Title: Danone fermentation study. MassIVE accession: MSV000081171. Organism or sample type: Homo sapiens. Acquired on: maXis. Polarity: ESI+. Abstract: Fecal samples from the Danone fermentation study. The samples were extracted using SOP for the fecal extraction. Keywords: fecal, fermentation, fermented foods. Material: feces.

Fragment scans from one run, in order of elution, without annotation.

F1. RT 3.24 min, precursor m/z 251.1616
251.1600	100
128.0610	12
234.1863	11
149.1314	10
235.1754	10
155.0275	10
191.1594	9
240.1220	9
83.0845	8
125.0367	8
228.0941	8
217.1150	7
152.0530	7
205.1569	7
235.0268	7
147.0760	6
179.0671	6
206.1120	6
223.2180	6
119.0844	6
242.7429	6
95.0864	6
133.0961	6
217.0357	6
244.1093	5
139.0318	5
229.0726	5

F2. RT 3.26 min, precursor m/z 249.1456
249.1451	100
182.0578	3
237.1218	3
228.0120	2
145.0971	2
161.0943	2
191.0231	2
157.9760	2
184.0479	2
236.1151	2
175.0006	2
227.2063	2
247.1374	2
84.9616	2
105.0331	2
123.1110	1
197.0922	1
239.1022	1
125.0793	1
223.0363	1
153.0916	1
175.0902	1
190.0965	1

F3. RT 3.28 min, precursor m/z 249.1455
249.1458	100
155.1101	7
197.0673	6
188.1203	6
220.0944	6
211.0668	5
187.9777	5
105.0318	5
222.1477	5
120.0867	4
104.0589	4
190.1127	4
195.0814	4
83.0506	4
197.0179	4
231.0994	3
232.1380	3
151.0384	3
191.0192	3
205.0838	3
233.0654	3

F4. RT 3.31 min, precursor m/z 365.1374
365.1359	100
363.1795	7
363.2185	5
207.0338	2
284.1005	2
210.0558	2
279.1647	2
345.1620	2
293.1375	2
267.0504	2
251.1215	2
349.1998	2
269.0007	2
345.1200	2
347.1490	2
247.1441	2
137.0952	2
168.0379	2
196.0764	2
350.1943	2
309.2060	2
105.0322	2
308.1537	2
341.8639	2
91.0546	1
135.0845	1
297.0397	1
325.6638	1
190.1231	1
243.0576	1
348.1368	1
206.0394	1
252.1183	1
294.1711	1
125.0908	1
141.0201	1

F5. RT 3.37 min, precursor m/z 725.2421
725.2433	100
721.8902	9
181.0485	8
721.3995	7
161.0927	6
383.1446	5
381.1901	4
300.7818	4
660.3961	4
314.0966	3
365.1547	3
208.0336	3
351.2195	3
384.1894	3
533.1558	3
289.9541	3
472.2130	3
407.2515	3
536.1404	3
133.0905	3
225.1364	3
155.0565	2
425.6653	2
125.0603	2
382.1381	2
440.2782	2
352.1359	2
628.1703	2
722.4066	2
261.1331	2
319.0845	2
295.0847	2
331.0638	2
349.1677	2
540.2468	2
555.1907	2

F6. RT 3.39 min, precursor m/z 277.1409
277.1396	100
214.1011	18
167.0779	15
197.1179	13
221.1238	12
260.1222	12
219.0409	11
140.9870	11
170.0989	11
254.0336	11
109.0654	10
221.0803	10
143.0028	10
160.0796	10
187.1174	9
251.0816	9
256.1299	8
118.0742	8
197.0495	8
122.0197	8
116.0098	7
134.1024	7
193.1181	7
209.0623	7
215.0166	7
217.1342	7
206.1308	7
220.0855	7
275.0813	7
129.0682	6
183.1042	6
100.0366	6
223.8403	6
137.1330	5
247.0534	5
259.0997	5

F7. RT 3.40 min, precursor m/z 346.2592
346.2608	100
155.1072	25
163.0719	22
211.1376	15
95.0836	14
125.0958	13
164.0763	12
328.2517	12
209.1255	12
224.1247	11
300.1476	9
329.1386	9
171.0939	8
192.2379	8
129.1122	8
145.0579	8
301.1282	8
311.2166	8
319.0491	8
152.0343	8
232.1517	8
98.8958	8
268.1161	8
285.0695	7
318.1184	7
209.0980	7
288.0323	7
137.1035	7
156.1050	7
160.1078	7
169.0679	7
261.1288	7
344.2169	7
197.0107	7
220.0871	7
109.1022	6

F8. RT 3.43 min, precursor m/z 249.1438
249.1471	100
237.2600	6
224.1339	6
210.0683	5
187.0796	5
206.0239	4
105.0709	4
138.9823	4
171.0854	4
181.0798	4
116.9732	3
118.9416	3
113.0578	3
119.0855	3
171.1136	3
233.0662	3

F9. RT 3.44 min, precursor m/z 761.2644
181.0490	100
343.0992	27
182.0520	12
199.0583	11
167.0656	10
401.1595	9
265.1118	8
330.1096	8
325.0913	6
217.0864	5

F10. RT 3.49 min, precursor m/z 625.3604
593.3318	100
344.1720	69
468.2512	67
625.3637	64
469.2547	50
594.3340	45
343.1640	25
623.3066	19
285.1576	11
303.1711	11
133.0839	11
231.1193	11
301.1591	10
212.1316	9
365.1329	9
126.0894	9
408.2283	9
289.1418	8
267.1290	7
623.3531	7
231.1498	7
299.1349	7
622.0378	7
270.1575	7
345.1748	7
269.1032	6
337.1137	6
417.0478	6
134.0864	6
272.1389	6
302.1558	6
180.0979	6
283.1426	6
349.2024	6
403.1507	6
284.1430	6

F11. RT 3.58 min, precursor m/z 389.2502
389.2514	100
363.1903	5
181.0555	4
261.1054	4
387.1819	3
278.1123	3
371.1148	3
329.7253	3
284.1400	3
355.1874	3
387.2772	3
276.1452	2
293.2226	2
322.1785	2
333.1887	2
137.0602	2
167.0691	2
180.1050	2
189.1019	2
165.1236	2
201.0527	2
202.7955	2
206.1565	2
233.1895	2
324.0518	2
360.3136	2
387.2369	2
167.0389	2
339.1083	2
373.1926	2
96.0885	2
135.1093	2
221.0897	2
229.0748	2
262.1227	2
269.0443	2

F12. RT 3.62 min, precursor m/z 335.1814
335.1836	100
333.1643	7
333.2063	3
149.0588	3
150.0571	2
193.0558	2
195.0998	2
250.1243	2
249.1434	2
264.0607	2
281.1159	2
287.1356	2
169.1334	2
311.6991	2
288.1550	2
117.0023	1
223.0731	1
202.1056	1
212.1251	1
241.1621	1
297.1913	1
97.0629	1
110.0627	1
205.1335	1
277.1353	1
317.1711	1
81.0330	1
136.1104	1
198.1846	1
315.1453	1
333.0988	1
149.0366	1
155.0678	1
277.2179	1
108.0472	1
122.0845	1

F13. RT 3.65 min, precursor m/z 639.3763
468.2493	100
639.3799	98
593.3367	91
594.3403	42
469.2537	39
344.1762	32
637.2664	22
343.1672	20
329.1524	13
345.1785	10
302.1556	7
636.3051	7
301.1555	6
595.3461	6
303.1672	6
468.1698	6
225.1380	6
325.1927	6
365.1382	6
637.2222	6
273.1566	5
325.1676	5
270.1321	5
275.1429	5
637.3776	5
433.2075	5
384.1660	4
466.2357	4
283.1531	4
285.1701	4

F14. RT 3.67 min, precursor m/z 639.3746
468.2475	100
639.3792	83
593.3433	75
343.1665	71
344.1649	57
594.3389	46
301.1549	33
337.1032	32
469.2517	28
335.1826	27
325.2112	26
637.2151	26
637.2665	19
637.3325	18
637.3724	18
408.2161	16
593.1527	15
303.1628	15
451.2231	14
285.1561	14
330.1534	14
343.1265	14
209.1185	14
365.2134	13
325.1660	13
338.1070	13
595.3430	13
345.1736	12
614.6785	12
472.9783	12
466.2415	12
514.6538	12
355.0804	11
543.1940	11
181.1170	11
229.1502	11

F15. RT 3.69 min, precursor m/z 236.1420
236.1400	100
142.1209	41
136.0552	28
99.0862	11
226.1846	10
157.0592	8
135.1146	8
166.0576	8
199.1155	8
214.2408	7
143.1278	7
143.0822	7
231.9466	7
105.0314	7
214.1011	6
137.0621	6
138.9926	5
145.1005	5
161.0898	5
207.0595	5

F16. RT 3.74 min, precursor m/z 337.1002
337.1042	100
335.1824	13
335.2144	3
165.0858	1
167.0677	1
303.1974	1
123.0777	1
277.1778	1
335.0092	1
237.1199	1
303.6731	1
167.1156	1
235.0943	1
278.0938	1
317.1342	1
217.0563	1
223.0979	1
173.0673	1
180.0569	1
220.0958	1
287.1105	1
250.1275	1
137.1379	1
293.1342	1

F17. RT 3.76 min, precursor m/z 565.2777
337.1059	100
338.1053	27
249.1438	13
335.1816	13
563.3126	11
251.1637	10
563.3500	9
337.0620	7
286.0796	5
181.0538	5
563.4055	5
339.1198	5
336.1831	5
177.1092	4

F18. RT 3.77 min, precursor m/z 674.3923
674.3895	100
365.1373	47
424.2186	28
550.3170	19
549.3141	17
155.0838	9
182.0864	8
337.1093	8
309.1200	8
351.2273	8
650.2472	8
249.1178	8
363.1965	8
125.0970	7
313.1004	7
197.9435	7
425.2224	7
165.0877	7
463.1298	7
335.1887	7
211.1158	7
237.1589	7
312.1259	7
335.2281	7
440.1741	7
629.2122	7
645.3214	7
149.0507	6
541.1687	6
671.2447	6
226.1207	6
332.1601	6
521.1242	6
311.1282	6
366.1518	6
154.1279	6

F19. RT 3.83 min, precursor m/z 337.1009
337.1055	100
335.1811	11
141.0924	1
319.2154	1
173.0161	1
206.9749	1
313.0999	1
164.1244	1
215.1507	1
151.0698	1
235.1289	1
304.0359	1
177.1028	1
249.1608	1
179.0693	1
198.0972	1
99.0418	1
170.0874	1
215.1745	1
229.0692	1
305.1303	1
324.9627	1
334.9744	1
335.1400	1
288.0938	1

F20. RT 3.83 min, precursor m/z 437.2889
437.2869	100
435.2775	35
435.2435	19
397.0980	10
321.1674	9
121.0972	8
420.2535	8
334.0659	8
256.1211	7
322.7133	7
339.1359	7
125.0999	6
249.0799	6
123.1200	6
188.1545	6
419.2391	6
213.1102	6
368.2095	6
242.9980	6
428.2647	6
435.4386	6
116.0714	5
133.0333	5
250.2525	5
173.0934	5
326.0725	5
198.0090	5
301.1881	5
334.1083	5
434.2653	5
155.0001	5
187.0717	5
267.2008	5
235.1820	5
321.1960	5
326.1567	5

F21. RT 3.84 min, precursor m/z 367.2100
365.1380	100
367.2105	80
365.2256	16
151.0410	6
311.1476	5
347.1830	5
300.0241	5
119.0834	5
302.1914	5
349.2087	5
347.2227	5
81.0732	4

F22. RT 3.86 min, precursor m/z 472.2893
261.1090	100
301.1584	24
233.0769	19
301.1325	15
258.1712	11
235.0863	9
281.1046	8
373.1447	8
453.3347	8
470.7845	8
449.9200	7
245.1402	7
377.1505	7
131.0818	7
439.0743	7
469.1902	7
262.1138	6
129.0597	6
231.1270	6
234.0833	6
434.6632	6
451.7290	6
200.0830	6
128.1139	6
181.0867	6
470.2266	6
259.1723	6
281.1494	6
283.1574	6
326.1661	6
466.1356	6
241.2109	5
187.1138	5
104.0441	5
141.0585	5
263.1248	5

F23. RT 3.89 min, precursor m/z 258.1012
258.1024	100
163.0772	62
105.0331	61
164.0775	46
215.0231	37
197.0107	25
106.0369	19
240.1310	11
178.9964	10
239.1347	9
209.0752	9
195.1421	8
165.0877	7
119.0800	6
241.1344	5
117.0918	5
173.0466	4
115.0045	4
161.9935	4
163.0370	4
216.0261	4
130.8511	4
211.0192	4
99.0334	3
165.0232	3
184.0972	3
160.9891	3
233.0309	3
255.0620	3
168.0496	3
196.9824	3
198.9978	3
213.1590	3

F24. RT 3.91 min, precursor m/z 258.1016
258.1012	100
163.0759	90
164.0799	45
215.0226	33
105.0324	20
197.0124	20
229.0392	13
106.0369	10
239.1259	9
204.1467	9
225.7582	9
216.2062	8
235.0595	7
240.1082	7
241.1316	7
99.0800	7
222.1172	7
141.0907	7
173.1034	7
181.0883	7
229.0809	6
234.0653	6
160.0862	6
97.9766	5
190.0881	5
137.0877	5
164.0564	5
237.0463	5
209.0662	5
173.1494	4
180.0050	4
202.1544	4
208.1658	4
239.1561	4
255.0545	4
193.0170	4

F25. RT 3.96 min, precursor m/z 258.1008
258.1014	100
215.0230	75
163.0762	65
164.0791	53
197.0845	51
197.0121	36
105.0329	27
206.0895	22
117.0913	15
191.0583	14
179.0038	10
180.0042	10
198.0149	9
239.1244	8
247.1023	8
240.1341	7
233.0353	7
165.0837	6
106.0374	6
207.0562	6
103.8885	6
173.0516	6
166.0583	5
133.0243	5
160.1997	5
160.9928	5
116.0148	5
249.0110	4
207.0861	4
233.9226	4
146.0462	4
209.0646	4
198.0878	4
205.0164	4
113.9919	4
214.0344	4

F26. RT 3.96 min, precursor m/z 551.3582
551.3560	100
426.2756	66
301.1904	52
427.2780	19
302.1963	13
300.1858	12
313.0935	11
549.3427	11
299.1690	10
331.0611	9
515.1889	7
166.0871	6
197.0131	5
180.0976	5
213.1399	5
295.0800	5
215.0202	4
333.0521	4
241.1692	4
549.3047	4
227.1505	4
179.0012	4
261.1064	3
272.1497	3
271.1480	3
301.1522	3
549.2633	3
123.0987	3
303.1911	3

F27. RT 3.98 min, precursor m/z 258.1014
258.1033	100
215.0229	69
163.0753	53
197.0120	51
105.0321	50
164.0785	39
197.0816	32
178.9984	27
191.0616	23
206.0861	18
240.1339	17
145.0728	15
209.0692	12
117.0923	11
165.0857	10
200.9307	10
173.0468	10
184.0753	9
239.1037	8
103.0777	8
160.9919	8
188.0722	8
233.0205	8
240.1691	8
95.0516	7
148.0438	7
211.0215	7
118.0913	7
168.0521	7
106.0375	7
241.0912	6
256.1377	6
139.0721	6
198.0146	6
203.1006	6
216.0311	6

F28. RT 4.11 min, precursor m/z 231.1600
182.1591	100
212.1542	94
218.0885	94
134.1017	91
178.9674	80
127.0546	77
213.1217	77
178.0870	71
218.0717	71
149.1313	63
202.1324	63
157.9962	57
212.7754	57
149.1055	54
195.0964	54
97.1015	51
145.0657	51

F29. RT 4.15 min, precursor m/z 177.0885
177.0910	100
172.9473	7
159.0790	6
137.0937	5

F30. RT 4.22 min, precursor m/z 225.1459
225.1458	100
162.0112	16
149.0938	14
150.0654	10
207.0073	10
223.0665	9
125.0586	8
177.0160	8
192.0794	8
194.1056	8
205.0341	8
182.1051	8
152.1047	7
183.1014	7
97.0621	7
133.0152	7
167.0992	7
168.1446	7
121.0685	6
89.0610	6
151.0439	6
164.1091	6
195.0278	6
182.9844	6
220.1272	6
105.0437	5
159.9711	5
157.0185	5
173.0717	5

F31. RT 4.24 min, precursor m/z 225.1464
225.1456	100
202.1034	12
193.1002	11
151.1116	9
167.1116	7
205.0887	7
166.9970	7
215.0665	7
201.9691	6
192.0799	6
165.0827	6
196.0918	6
160.9898	6
105.0366	5
152.9956	5
169.0349	5
184.1025	5
189.1204	5
109.1003	5
199.0627	5
177.9971	4
215.0208	4
99.0410	4
147.1180	4
197.1490	4
207.0593	4
204.9140	4
153.0186	4

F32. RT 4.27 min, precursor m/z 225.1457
225.1447	100
211.1120	11
202.1045	8
214.0782	7
125.0960	7
207.1348	7
149.0931	6
81.0743	6
159.0679	6
168.0527	5
179.9836	5
202.1435	5
136.9325	5
175.0617	5
207.0307	5
95.0475	4
135.0824	4
175.1494	4
188.9883	4
195.1097	4
200.9665	4
139.1113	4
144.1054	4
159.9641	4
193.0971	4
206.0693	4
119.0841	3
181.0192	3
202.8023	3
190.9643	3
127.9834	3
181.0397	3
105.0023	3
139.0837	3
190.1230	3

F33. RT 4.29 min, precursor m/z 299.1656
299.1669	100
261.1899	12
245.0561	8
157.1693	8
96.0442	8
101.0600	7
111.0722	7
142.9758	7
183.0382	7
159.1175	7
200.0678	7
233.1129	7
237.1136	7
258.1028	7
265.2369	7
84.0887	6
161.0647	6
183.1336	6
263.2038	6
252.0715	6
228.1084	6
280.2254	6
97.0634	5
127.0778	5
127.1119	5
233.2310	5
258.9174	5
276.1167	5
153.0804	5
187.1467	5
257.1094	5
281.1010	5
193.1248	5
297.1613	5
107.0845	5
136.9274	5

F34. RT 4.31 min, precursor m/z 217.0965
217.1003	100
195.0459	23
178.9998	11
136.0504	9
105.0295	7
148.0609	7
177.0844	6
204.0346	5
195.9672	5
165.0863	5
179.0241	5
197.0064	4
199.1481	4
130.9783	4

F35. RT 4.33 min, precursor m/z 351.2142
351.2127	100
349.2354	7
349.1756	7
315.1982	4
308.1455	4
271.0869	4
81.0735	4
183.1005	4
277.0784	3
269.2209	3
78.0547	3
136.0493	3
211.1411	3
201.1494	3
319.1182	3
333.1678	3
233.1148	3
242.0928	3
264.7961	3
333.3011	3
177.0921	3
257.1046	3
328.0068	3
123.0819	3
174.9518	3
337.1636	3
117.0711	2
139.1095	2
197.1154	2
348.2610	2
166.0978	2
247.2007	2
287.1877	2
105.0327	2
145.0943	2
201.1048	2

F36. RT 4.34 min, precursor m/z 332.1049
149.0588	100
332.1068	90
140.0143	29
177.0296	26
150.0667	7
313.2353	7
105.0348	6
93.0678	6
195.0419	5
327.0395	5
276.0424	5
142.1224	5
172.0232	5
173.1151	4

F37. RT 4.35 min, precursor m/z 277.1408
277.1432	100
156.9989	11
206.1472	10
232.1870	10
137.0993	10
273.0924	10
151.1040	8
236.0888	8
179.0173	8
260.1197	8
77.0220	8
201.0095	7
134.0558	7
145.0989	7
205.1726	7
233.1792	7
166.9574	7
196.9941	7
204.1701	7
218.1583	7
250.1565	7
99.0795	7
192.1316	7
259.1635	7
81.0672	6
131.9777	6
177.0343	6
232.1292	6
186.1106	6
261.1672	6
244.1575	5

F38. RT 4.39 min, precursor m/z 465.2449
465.2490	100
463.2806	21
249.1100	15
321.1725	10
347.2076	8
463.2191	8
139.1162	8
109.1075	7
462.3847	7
181.0443	7
347.6566	7
217.1425	7
392.3102	6
155.0748	6
298.1693	6
206.1339	6
249.2387	6
163.0773	6
315.2080	6
413.3018	6
462.2521	6
347.1693	5
196.1770	5
362.2029	5
234.1149	5
319.0467	5
463.7267	5
95.0845	5
232.1106	5
107.0510	5
157.0730	5
237.1759	5
277.2148	5
281.1488	5
428.2999	5
430.2570	5

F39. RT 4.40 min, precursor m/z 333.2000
149.0596	100
150.0628	22
105.0320	6
135.0890	6
311.3655	5
140.1128	5
331.1641	5
331.1837	4
191.1611	4

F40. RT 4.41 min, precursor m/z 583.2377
583.2399	100
581.3542	44
581.2884	27
201.1284	20
143.0855	18
201.7979	16
189.1086	16
183.1189	15
580.3881	13
166.0353	13
261.1076	13
463.2059	12
123.0854	11
365.1365	11
375.2111	11
139.0725	10
246.1079	10
215.0399	10
171.0685	10
225.1316	10
227.1282	10
310.0983	10
355.1400	10
551.2383	10
291.1724	9
323.2089	9
397.2231	9
426.9295	9
566.1190	9
145.1058	9
221.1362	9
317.1594	9
168.0986	9
279.1254	9
297.1277	9
298.0873	9
